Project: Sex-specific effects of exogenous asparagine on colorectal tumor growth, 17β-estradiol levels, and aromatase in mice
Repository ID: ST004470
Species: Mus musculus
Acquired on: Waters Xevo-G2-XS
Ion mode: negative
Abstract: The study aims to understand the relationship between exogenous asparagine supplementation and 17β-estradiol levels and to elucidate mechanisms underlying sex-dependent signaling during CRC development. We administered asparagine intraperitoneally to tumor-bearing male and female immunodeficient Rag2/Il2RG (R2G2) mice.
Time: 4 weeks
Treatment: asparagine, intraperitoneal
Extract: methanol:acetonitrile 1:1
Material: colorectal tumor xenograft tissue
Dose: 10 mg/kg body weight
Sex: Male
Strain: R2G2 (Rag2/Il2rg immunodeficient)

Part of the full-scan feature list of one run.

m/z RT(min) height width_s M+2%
836.569 2.63 1.1e3 4 -
880.587 2.63 1.0e3 4 -
373.053 2.63 2.0e3 11 -
174.010 2.63 1.9e3 14 -
846.531 2.63 1.1e3 3 -
307.058 2.63 9.8e2 4 -
171.006 2.64 5.7e3 3 -
757.594 2.64 1.1e3 5 -
133.013 2.64 1.0e3 4 -
771.567 2.64 1.5e3 5 -
546.133 2.65 4.4e3 4 40
750.545 2.65 2.5e3 5 -
198.114 2.65 1.1e3 3 -
1061.641 2.65 1.8e3 6 -
841.237 2.65 1.4e3 3 43
144.868 2.65 1.2e3 13 -
983.624 2.65 1.1e3 5 -
1035.631 2.65 9.8e2 3 -
353.057 2.66 1.1e3 6 -
385.221 2.67 3.5e3 3 -
890.549 2.67 2.2e3 5 -
1009.633 2.67 1.9e3 5 -
389.120 2.67 1.8e3 5 -
888.538 2.67 1.5e3 4 -
1011.655 2.67 1.3e3 3 -
329.082 2.67 1.3e3 3 -
690.501 2.67 9.7e2 3 -
351.059 2.68 3.0e3 5 -
107.035 2.68 1.7e3 7 -
967.623 2.68 1.3e3 5 44
1063.642 2.68 1.0e3 3 -
972.295 2.68 1.0e3 3 -
226.010 2.68 8.0e3 13 -
570.165 2.68 2.9e3 3 -
261.131 2.68 2.8e3 6 -
862.519 2.68 1.1e3 3 -
1108.346 2.68 9.0e2 4 -
673.478 2.69 1.3e3 6 -
112.050 2.69 9.1e2 4 -
571.159 2.70 5.0e3 6 -
